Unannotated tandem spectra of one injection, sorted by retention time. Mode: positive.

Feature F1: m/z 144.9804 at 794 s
Peak;m/z;Abundance
1;121.964;1000
2;123.962;49
3;131.961;279
4;144.981;275

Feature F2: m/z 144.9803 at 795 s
Peak;m/z;Abundance
1;121.964;1000
2;123.963;64
3;131.960;157
4;144.980;418

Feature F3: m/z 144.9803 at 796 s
Peak;m/z;Abundance
1;121.965;1000
2;123.965;46
3;131.960;191
4;144.981;269

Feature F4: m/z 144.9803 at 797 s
Peak;m/z;Abundance
1;121.964;1000
2;123.961;57
3;131.960;169
4;144.980;347

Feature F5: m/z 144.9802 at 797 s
Peak;m/z;Abundance
1;121.964;1000
2;123.961;61
3;131.960;240
4;144.981;362

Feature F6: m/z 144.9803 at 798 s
Peak;m/z;Abundance
1;121.965;1000
2;123.963;70
3;131.959;262
4;144.981;342

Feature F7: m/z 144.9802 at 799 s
Peak;m/z;Abundance
1;121.965;1000
2;123.963;111
3;131.959;284
4;144.979;301

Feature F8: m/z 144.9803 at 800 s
Peak;m/z;Abundance
1;121.964;1000
2;131.961;145
3;144.980;471

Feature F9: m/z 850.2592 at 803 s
Peak;m/z;Abundance
1;223.064;284
2;225.037;276
3;281.052;309
4;285.011;584
5;299.062;646
6;300.062;366
7;355.071;729
8;356.065;395
9;359.026;613
10;371.100;1000
11;372.103;337
12;445.122;650
13;446.122;259
14;808.004;428

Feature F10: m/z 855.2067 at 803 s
Peak;m/z;Abundance
1;225.039;95
2;281.053;89
3;285.005;113
4;297.085;73
5;356.063;109
6;357.067;181
7;371.105;242
8;372.102;77
9;373.101;254
10;429.088;80
11;430.086;83
12;445.118;85
13;447.115;102
14;855.209;1000

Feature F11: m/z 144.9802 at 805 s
Peak;m/z;Abundance
1;121.964;1000
2;123.964;52
3;131.960;193
4;144.980;268

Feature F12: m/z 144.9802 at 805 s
Peak;m/z;Abundance
1;121.964;1000
2;123.961;60
3;131.960;187
4;144.980;330

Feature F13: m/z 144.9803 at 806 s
Peak;m/z;Abundance
1;121.964;1000
2;123.964;59
3;131.959;170
4;144.980;245

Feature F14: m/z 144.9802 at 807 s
Peak;m/z;Abundance
1;121.964;1000
2;123.963;70
3;131.959;211
4;144.980;332

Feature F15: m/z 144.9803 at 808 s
Peak;m/z;Abundance
1;121.965;1000
2;123.963;98
3;131.959;190
4;144.980;389

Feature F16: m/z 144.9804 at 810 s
Peak;m/z;Abundance
1;121.964;1000
2;123.963;44
3;131.960;160
4;144.979;265

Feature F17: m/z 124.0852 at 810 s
Peak;m/z;Abundance
1;81.069;7
2;107.060;8
3;108.072;9
4;124.085;1000

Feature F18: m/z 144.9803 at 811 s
Peak;m/z;Abundance
1;121.964;1000
2;123.962;70
3;131.959;245
4;144.981;394

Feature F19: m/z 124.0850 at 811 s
Peak;m/z;Abundance
1;83.059;17
2;107.061;9
3;112.951;9
4;124.086;1000

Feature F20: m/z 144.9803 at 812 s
Peak;m/z;Abundance
1;121.964;1000
2;123.964;80
3;131.960;226
4;144.980;261

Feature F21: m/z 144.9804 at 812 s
Peak;m/z;Abundance
1;121.965;1000
2;123.961;58
3;131.959;167
4;144.980;328

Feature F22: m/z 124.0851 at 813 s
Peak;m/z;Abundance
1;82.999;7
2;124.085;1000

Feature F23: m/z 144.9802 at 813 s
Peak;m/z;Abundance
1;121.964;1000
2;123.964;74
3;131.960;157
4;144.981;205

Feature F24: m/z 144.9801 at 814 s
Peak;m/z;Abundance
1;121.964;1000
2;131.958;220
3;144.980;580

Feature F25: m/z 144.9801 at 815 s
Peak;m/z;Abundance
1;121.964;1000
2;123.962;50
3;131.960;255
4;144.979;282

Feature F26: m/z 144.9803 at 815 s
Peak;m/z;Abundance
1;121.964;1000
2;123.961;92
3;131.959;188
4;144.981;328

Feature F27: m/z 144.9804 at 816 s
Peak;m/z;Abundance
1;121.964;1000
2;123.962;72
3;131.960;260
4;144.980;297

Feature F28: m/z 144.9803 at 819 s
Peak;m/z;Abundance
1;121.964;1000
2;123.962;75
3;131.960;266
4;144.980;427

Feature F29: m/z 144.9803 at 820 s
Peak;m/z;Abundance
1;121.964;1000
2;123.962;75
3;131.959;139
4;144.980;275

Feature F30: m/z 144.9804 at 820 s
Peak;m/z;Abundance
1;121.964;1000
2;123.962;56
3;131.960;221
4;144.980;432

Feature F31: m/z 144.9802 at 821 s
Peak;m/z;Abundance
1;121.964;1000
2;131.959;221
3;144.980;303

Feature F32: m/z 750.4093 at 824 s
Peak;m/z;Abundance
1;162.898;53
2;219.086;54
3;237.115;64
4;419.205;46
5;487.186;64
6;693.336;100
7;694.346;48
8;695.365;64
9;695.404;46
10;709.385;1000
11;710.273;61
12;710.389;282
13;711.380;521
14;712.396;96

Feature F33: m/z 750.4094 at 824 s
Peak;m/z;Abundance
1;317.043;66
2;333.068;60
3;335.064;56
4;490.181;88
5;505.197;61
6;656.341;61
7;693.341;60
8;694.360;76
9;695.360;73
10;696.344;79
11;709.380;1000
12;710.390;431
13;711.380;405
14;712.381;215

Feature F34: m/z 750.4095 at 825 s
Peak;m/z;Abundance
1;187.147;45
2;271.077;49
3;299.314;46
4;317.038;63
5;331.140;86
6;333.061;45
7;507.192;46
8;693.352;157
9;694.361;76
10;695.353;80
11;709.383;1000
12;710.384;387
13;711.380;413
14;712.382;142

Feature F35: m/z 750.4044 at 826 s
Peak;m/z;Abundance
1;219.092;62
2;333.068;49
3;693.343;91
4;709.381;1000
5;710.382;442
6;711.379;484
7;712.386;127

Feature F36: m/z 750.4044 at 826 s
Peak;m/z;Abundance
1;219.094;54
2;489.155;41
3;693.341;72
4;709.382;1000
5;710.379;370
6;711.382;378
7;712.377;163

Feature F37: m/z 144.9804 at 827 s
Peak;m/z;Abundance
1;121.964;1000
2;123.963;75
3;131.960;188
4;144.980;280

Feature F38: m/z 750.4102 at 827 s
Peak;m/z;Abundance
1;219.094;81
2;271.073;43
3;387.203;55
4;471.160;58
5;693.359;132
6;694.353;73
7;695.346;61
8;709.385;1000
9;710.383;377
10;711.380;471
11;712.386;136
12;713.393;44

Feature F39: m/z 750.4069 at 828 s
Peak;m/z;Abundance
1;191.141;40
2;583.308;45
3;693.352;112
4;694.356;53
5;695.343;46
6;696.375;58
7;709.383;1000
8;710.385;376
9;711.382;475
10;712.379;221
11;712.438;42

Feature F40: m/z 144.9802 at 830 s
Peak;m/z;Abundance
1;121.964;1000
2;123.963;57
3;131.961;180
4;144.980;369

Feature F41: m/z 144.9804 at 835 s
Peak;m/z;Abundance
1;121.964;1000
2;123.963;88
3;131.960;316
4;144.980;230

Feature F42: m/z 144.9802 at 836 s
Peak;m/z;Abundance
1;121.964;1000
2;123.962;61
3;131.960;238
4;144.980;396

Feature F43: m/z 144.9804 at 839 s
Peak;m/z;Abundance
1;121.964;1000
2;123.963;67
3;131.960;148
4;144.980;391

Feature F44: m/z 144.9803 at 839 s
Peak;m/z;Abundance
1;121.964;1000
2;123.962;75
3;131.960;181
4;144.981;303

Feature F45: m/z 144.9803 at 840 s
Peak;m/z;Abundance
1;121.964;1000
2;123.963;73
3;131.960;193
4;144.981;445

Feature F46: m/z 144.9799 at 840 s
Peak;m/z;Abundance
1;121.964;1000
2;131.960;178
3;144.980;387

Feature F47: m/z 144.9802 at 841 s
Peak;m/z;Abundance
1;121.964;1000
2;123.964;71
3;131.959;125
4;144.980;271

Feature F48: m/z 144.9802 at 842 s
Peak;m/z;Abundance
1;121.964;1000
2;123.962;74
3;131.960;231
4;144.981;325

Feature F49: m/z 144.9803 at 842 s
Peak;m/z;Abundance
1;121.964;1000
2;123.964;95
3;131.959;201
4;144.980;343

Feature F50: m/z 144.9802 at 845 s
Peak;m/z;Abundance
1;121.964;1000
2;123.963;58
3;131.960;184
4;144.980;352

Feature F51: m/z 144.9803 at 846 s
Peak;m/z;Abundance
1;121.964;1000
2;123.960;53
3;131.959;233
4;144.981;354

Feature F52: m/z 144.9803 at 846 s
Peak;m/z;Abundance
1;121.964;1000
2;123.963;68
3;131.960;193
4;144.980;496

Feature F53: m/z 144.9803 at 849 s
Peak;m/z;Abundance
1;121.964;1000
2;123.962;76
3;131.960;208
4;144.980;380

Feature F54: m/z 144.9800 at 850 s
Peak;m/z;Abundance
1;121.964;1000
2;123.962;66
3;131.960;202
4;144.980;529

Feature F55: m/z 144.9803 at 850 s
Peak;m/z;Abundance
1;121.964;1000
2;123.962;65
3;131.959;204
4;144.980;453

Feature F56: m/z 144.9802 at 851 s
Peak;m/z;Abundance
1;121.964;1000
2;123.962;59
3;131.960;195
4;144.980;254

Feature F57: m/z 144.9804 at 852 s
Peak;m/z;Abundance
1;121.964;1000
2;123.962;73
3;131.961;193
4;144.980;393

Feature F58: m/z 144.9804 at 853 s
Peak;m/z;Abundance
1;121.964;1000
2;123.964;81
3;131.960;223
4;144.981;302

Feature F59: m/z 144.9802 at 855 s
Peak;m/z;Abundance
1;121.964;1000
2;123.962;41
3;131.960;177
4;144.980;369

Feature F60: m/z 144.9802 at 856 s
Peak;m/z;Abundance
1;121.964;1000
2;123.961;51
3;131.960;187
4;144.980;437

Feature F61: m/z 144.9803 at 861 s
Peak;m/z;Abundance
1;121.964;1000
2;123.963;66
3;131.959;287
4;144.981;372

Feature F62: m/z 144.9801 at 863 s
Peak;m/z;Abundance
1;121.964;1000
2;123.963;53
3;131.960;234
4;144.980;412

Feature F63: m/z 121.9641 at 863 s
Peak;m/z;Abundance
1;80.936;17
2;121.965;1000

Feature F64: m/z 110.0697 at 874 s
Peak;m/z;Abundance
1;88.002;133
2;97.010;112
3;100.948;52
4;110.068;1000

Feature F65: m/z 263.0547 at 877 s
Peak;m/z;Abundance
1;121.966;562
2;123.972;119
3;131.961;107
4;138.993;221
5;144.979;750
6;149.970;193
7;161.103;94
8;162.988;229
9;181.000;1000
10;182.009;152
11;183.000;275
12;191.001;312
13;204.015;959
14;221.126;111

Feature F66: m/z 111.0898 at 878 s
Peak;m/z;Abundance
1;78.999;176
2;79.996;102
3;82.922;49
4;89.001;135
5;97.008;472
6;98.002;124
7;101.007;82
8;106.013;228
9;107.025;93
10;109.019;137
11;111.089;1000

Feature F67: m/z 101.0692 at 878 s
Peak;m/z;Abundance
1;83.080;74
2;89.000;113
3;90.000;72
4;97.009;171
5;98.005;318
6;98.097;68
7;101.070;1000

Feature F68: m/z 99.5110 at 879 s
Peak;m/z;Abundance
1;78.996;152
2;79.995;118
3;83.994;86
4;88.004;871
5;88.050;48
6;89.002;118
7;94.942;45
8;97.008;1000
9;98.006;503

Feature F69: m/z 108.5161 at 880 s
Peak;m/z;Abundance
1;77.999;168
2;87.004;453
3;88.001;714
4;89.005;366
5;95.008;186
6;97.007;143
7;98.012;1000
8;98.946;68
9;99.916;99
10;100.014;68
11;104.026;106

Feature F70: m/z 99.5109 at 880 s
Peak;m/z;Abundance
1;78.998;100
2;79.995;59
3;88.003;584
4;89.002;166
5;97.009;1000
6;98.006;222

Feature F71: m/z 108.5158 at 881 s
Peak;m/z;Abundance
1;86.004;233
2;87.002;1000
3;88.005;162
4;88.022;78
5;89.000;123
6;94.011;126
7;95.011;307
8;96.008;369
9;97.010;197
10;98.013;395
11;98.941;68
12;99.011;117
13;99.030;107
14;100.021;55

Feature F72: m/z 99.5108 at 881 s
Peak;m/z;Abundance
1;78.997;64
2;87.002;167
3;88.004;593
4;89.001;171
5;94.943;42
6;97.008;1000
7;98.006;313

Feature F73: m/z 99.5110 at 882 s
Peak;m/z;Abundance
1;74.933;66
2;77.998;47
3;79.996;114
4;87.003;956
5;88.004;930
6;89.001;144
7;90.947;44
8;95.983;61
9;96.008;754
10;97.007;1000
11;98.007;265

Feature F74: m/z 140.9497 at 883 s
Peak;m/z;Abundance
1;84.965;40
2;90.946;71
3;98.975;93
4;100.942;31
5;102.945;41
6;113.961;32
7;114.942;31
8;116.986;153
9;117.932;37
10;117.954;43
11;118.903;32
12;128.949;101
13;131.954;79
14;140.949;1000

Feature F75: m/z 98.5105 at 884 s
Peak;m/z;Abundance
1;77.999;154
2;86.008;51
3;87.003;1000
4;88.003;53
5;88.020;63
6;90.949;58
7;96.008;817
8;97.007;213

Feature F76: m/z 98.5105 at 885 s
Peak;m/z;Abundance
1;77.997;105
2;87.003;1000
3;88.003;94
4;88.024;45
5;95.009;74
6;96.008;694

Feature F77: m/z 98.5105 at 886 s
Peak;m/z;Abundance
1;77.997;67
2;82.995;75
3;87.003;1000
4;88.003;140
5;88.094;44
6;89.940;52
7;90.946;76
8;95.009;56
9;96.007;705
10;97.008;292

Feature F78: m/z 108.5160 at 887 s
Peak;m/z;Abundance
1;78.005;49
2;86.005;377
3;87.002;1000
4;95.012;80
5;96.007;689
6;98.011;49
7;106.030;146

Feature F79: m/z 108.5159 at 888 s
Peak;m/z;Abundance
1;77.996;293
2;82.980;103
3;86.006;131
4;87.002;1000
5;88.014;90
6;92.004;81
7;95.009;78
8;96.006;386
9;97.031;174
10;97.989;56
11;98.014;62
12;100.938;87
13;105.012;62
14;106.030;143

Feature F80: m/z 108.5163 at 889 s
Peak;m/z;Abundance
1;75.941;44
2;77.996;49
3;82.994;46
4;85.003;41
5;87.003;1000
6;95.009;203
7;96.008;815
8;97.012;98
9;97.029;230
10;98.013;46
11;99.947;56
12;105.012;50
13;106.032;157

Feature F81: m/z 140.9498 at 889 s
Peak;m/z;Abundance
1;100.945;116
2;104.941;94
3;106.938;137
4;107.950;105
5;108.955;94
6;112.966;184
7;113.962;271
8;115.948;94
9;116.985;141
10;120.020;97
11;128.935;159
12;128.950;123
13;130.959;105
14;140.950;1000

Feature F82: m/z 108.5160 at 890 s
Peak;m/z;Abundance
1;77.997;107
2;86.006;337
3;87.002;1000
4;88.024;53
5;95.011;77
6;96.007;468
7;97.027;190
8;98.012;116
9;105.013;45
10;106.031;170

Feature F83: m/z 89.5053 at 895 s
Peak;m/z;Abundance
1;77.998;115
2;87.003;1000

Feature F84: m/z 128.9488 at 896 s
Peak;m/z;Abundance
1;74.951;77
2;90.946;99
3;95.002;99
4;97.005;62
5;98.950;103
6;106.032;74
7;108.959;99
8;115.961;62
9;118.033;169
10;118.938;221
11;119.956;92
12;126.968;70
13;128.948;1000

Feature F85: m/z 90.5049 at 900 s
Peak;m/z;Abundance
1;77.995;643
2;86.008;208
3;87.004;1000
4;87.505;175
5;88.521;214

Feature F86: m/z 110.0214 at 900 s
Peak;m/z;Abundance
1;77.998;188
2;87.003;1000
3;88.004;109
4;90.946;63
5;96.008;250
6;97.009;93
7;99.946;132

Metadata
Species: Citrus sinensis
Acquired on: maXis 4G
Extract: ethanol
Strain: Valencia orange
Material: leaf
Project: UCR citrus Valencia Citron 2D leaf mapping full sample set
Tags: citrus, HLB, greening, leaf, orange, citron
